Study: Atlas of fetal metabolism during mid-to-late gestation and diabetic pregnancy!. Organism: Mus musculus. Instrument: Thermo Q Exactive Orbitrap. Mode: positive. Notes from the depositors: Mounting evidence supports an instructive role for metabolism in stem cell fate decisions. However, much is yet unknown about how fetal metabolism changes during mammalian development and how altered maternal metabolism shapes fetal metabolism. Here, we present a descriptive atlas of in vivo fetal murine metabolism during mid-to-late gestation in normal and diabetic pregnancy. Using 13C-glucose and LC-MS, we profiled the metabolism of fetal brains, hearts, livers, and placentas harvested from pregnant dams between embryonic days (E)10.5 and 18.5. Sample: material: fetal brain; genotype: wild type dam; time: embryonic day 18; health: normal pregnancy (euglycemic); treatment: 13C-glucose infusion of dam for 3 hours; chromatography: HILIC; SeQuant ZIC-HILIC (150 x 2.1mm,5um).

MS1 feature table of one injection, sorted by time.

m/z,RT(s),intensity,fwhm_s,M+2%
175.1102,776,1.8e5,33,-
175.1079,776,7.5e4,30,-
175.1491,776,6.2e4,23,-
175.1337,776,4.9e4,37,-
70.0649,776,4.5e4,17,-
174.9331,776,2.4e4,27,-
178.9854,776,1.2e4,136,-
164.0078,776,1.0e4,129,-
118.0719,776,9.9e3,38,-
184.1327,776,9.8e3,223,-
421.3197,776,9.7e3,75,-
164.0911,776,9.2e3,330,-
183.1373,776,7.7e3,171,-
354.2830,776,7.3e3,37,-
158.0918,780,1.6e5,30,-
152.0467,780,9.2e4,623,-
349.2288,780,7.3e4,17,-
178.1281,780,7.2e4,30,-
371.2106,780,4.0e4,17,-
213.0738,780,2.8e4,21,-
188.1749,780,2.0e4,92,-
125.0375,780,1.8e4,476,-
368.1941,780,1.4e4,17,-
198.0963,780,1.2e4,75,-
87.0786,780,9.8e3,17,-
202.1432,780,9.4e3,364,-
295.1174,780,8.9e3,20,-
182.1168,780,8.4e3,65,-
219.0818,783,1.3e5,24,-
238.1137,783,7.6e4,24,13
175.1286,783,6.0e4,33,-
219.1076,783,5.3e4,27,-
237.0799,783,4.6e4,24,-
295.0763,783,3.7e4,27,-
130.0970,783,2.6e4,34,-
175.3024,783,2.2e4,27,-
621.5672,783,2.1e4,57,-
317.0581,783,2.1e4,24,-
259.0741,783,2.1e4,17,-
179.1311,783,1.9e4,27,-
179.0897,783,1.7e4,24,-
408.1865,783,1.7e4,17,-
277.0718,783,1.5e4,24,-
157.1079,783,1.5e4,27,-
235.0971,783,1.4e4,24,-
253.0951,783,1.4e4,34,-
317.0456,783,1.4e4,20,-
354.0341,783,1.2e4,217,-
189.1129,783,1.1e4,160,-
200.1827,783,1.0e4,582,-
175.1120,787,1.6e5,30,-
175.1056,787,3.5e4,30,-
254.0911,787,2.7e4,24,-
391.0506,787,1.2e4,20,-
196.1171,787,8.5e3,317,-
134.0806,787,7.9e3,248,-
201.1587,787,7.4e3,130,-
154.9897,787,7.2e3,30,-
193.1427,787,6.9e3,24,-
146.1646,790,1.2e5,581,-
255.0963,790,9.4e4,38,-
175.0582,790,6.3e4,33,-
284.1952,790,1.2e4,47,-
175.3049,790,1.1e4,27,-
142.1221,790,1.1e4,364,-
211.1686,790,9.5e3,178,-
82.0140,790,9.5e3,241,-
172.1690,790,9.3e3,66,-
306.1797,790,8.9e3,17,-
118.1000,790,8.3e3,433,-
206.1017,790,7.3e3,303,-
330.2006,790,7.3e3,289,-
370.2318,790,6.4e3,327,-
176.9609,790,6.1e3,137,-
213.1318,790,5.9e3,45,-
175.1025,794,4.7e4,33,-
212.0734,794,3.1e4,52,-
165.0668,794,2.5e4,426,-
198.1227,794,1.0e4,289,-
195.0643,794,9.5e3,495,-
312.9988,794,8.3e3,262,-
188.1383,794,7.9e3,17,-
244.0323,794,7.7e3,154,-
180.0859,794,7.4e3,272,-
299.2567,794,6.7e3,14,-
144.1378,794,6.7e3,31,-
113.0708,794,6.0e3,45,-
123.0400,797,1.3e5,498,-
212.0622,797,6.2e4,21,-
203.0058,797,3.6e4,209,-
275.0897,797,3.0e4,275,-
212.1175,797,2.3e4,20,-
217.9491,797,1.8e4,258,-
332.0523,797,8.2e3,172,-
157.0795,797,7.2e3,98,-
118.0499,797,5.9e3,221,-
164.0662,800,2.0e5,437,15
142.9475,800,7.0e4,307,-
232.1170,800,7.0e3,255,-
200.2001,800,7.0e3,55,-
252.1620,804,3.0e4,24,-
218.9833,804,1.6e4,251,-
242.9983,804,1.4e4,224,-
330.0714,804,1.1e4,100,-
147.1679,804,1.0e4,96,-
187.0956,804,8.3e3,326,-
198.0066,804,7.3e3,143,-
123.0068,804,6.6e3,276,-
240.9970,804,6.0e3,98,-
100.0394,804,5.8e3,27,-
122.0961,804,5.8e3,31,-
244.9322,804,5.6e3,38,-
244.9015,804,5.1e3,34,-
473.0995,807,2.8e4,21,-
163.0322,807,2.4e4,310,-
212.1368,807,2.0e4,44,-
220.9243,807,1.8e4,200,-
124.0408,807,1.6e4,316,-
158.9213,807,9.4e3,206,-
186.9111,807,8.6e3,203,-
202.9171,807,6.8e3,38,-
215.0152,807,6.5e3,133,-
445.1628,807,6.3e3,35,-
183.9741,807,4.9e3,21,-
451.1172,811,6.7e4,21,19
189.1035,811,2.0e4,21,-
400.2216,811,1.8e4,24,-
245.1486,811,6.2e3,49,-
92.0707,811,6.1e3,158,-
81.0450,811,5.3e3,28,-
234.9169,811,5.3e3,67,-
218.1853,811,5.1e3,24,-
166.0492,811,4.8e3,60,-
190.1310,814,4.7e4,24,-
211.1159,814,3.0e4,24,-
144.1125,814,2.7e4,24,-
223.9534,814,1.9e4,286,-
222.9200,814,1.3e4,296,-
239.9313,814,1.0e4,235,-
233.0977,814,1.0e4,17,-
104.0821,814,6.9e3,91,-
236.1115,814,6.8e3,238,-
250.1790,814,6.1e3,224,-
201.9720,817,1.8e4,213,-
252.1292,817,8.6e3,14,-
212.0711,821,1.8e4,56,-
212.0505,821,1.4e4,28,-
216.1224,821,6.2e3,241,-
300.2005,821,6.1e3,81,-
226.1789,821,5.5e3,162,-
103.0866,821,5.5e3,60,-
108.0807,821,5.1e3,106,-
118.0817,825,5.8e3,269,-
227.1993,825,5.6e3,102,-
193.0010,828,9.3e3,248,-
454.8676,828,5.2e3,32,-
91.0539,828,4.7e3,67,-
188.9569,828,4.5e3,31,-
274.9580,832,8.4e4,31,-
279.9135,832,4.5e4,28,-
306.8506,832,1.4e4,28,-
325.8945,832,1.2e4,25,-
270.1797,832,7.1e3,238,-
300.8426,832,7.1e3,21,-
262.8869,835,8.7e4,28,-
284.8688,835,4.6e4,28,-
366.9089,835,9.5e3,25,-
360.9044,835,8.4e3,18,-
469.0187,835,8.4e3,25,-
320.9266,835,8.2e3,21,-
344.9269,835,8.2e3,25,-
278.8607,835,6.2e3,18,-
259.9360,835,5.4e3,14,-
214.1792,835,5.1e3,35,-
473.9740,839,8.3e3,25,-
143.0697,839,4.4e3,32,-
212.0680,842,9.6e3,32,-
203.0520,842,8.6e3,266,-
342.2003,842,6.0e3,74,-
156.1378,842,5.4e3,50,-
206.1384,842,4.7e3,14,-
118.0723,846,7.4e3,306,-
187.1320,846,6.8e3,289,-
221.0224,846,5.0e3,42,-
91.0544,846,4.6e3,32,-
212.0130,849,2.6e4,46,-
118.0904,849,5.6e3,99,-
353.2052,849,5.5e3,88,-
122.0961,849,4.7e3,32,-
314.1777,849,4.5e3,32,-
216.1949,849,4.2e3,32,-
104.0592,853,5.9e3,123,-
100.0394,853,5.8e3,28,-
148.0791,853,5.7e3,74,-
299.2566,853,5.0e3,95,-
337.8973,856,1.5e5,28,-
132.0763,856,1.4e5,18,-
354.9238,856,1.1e5,28,-
342.8527,856,4.0e4,28,-
359.8792,856,3.6e4,28,-
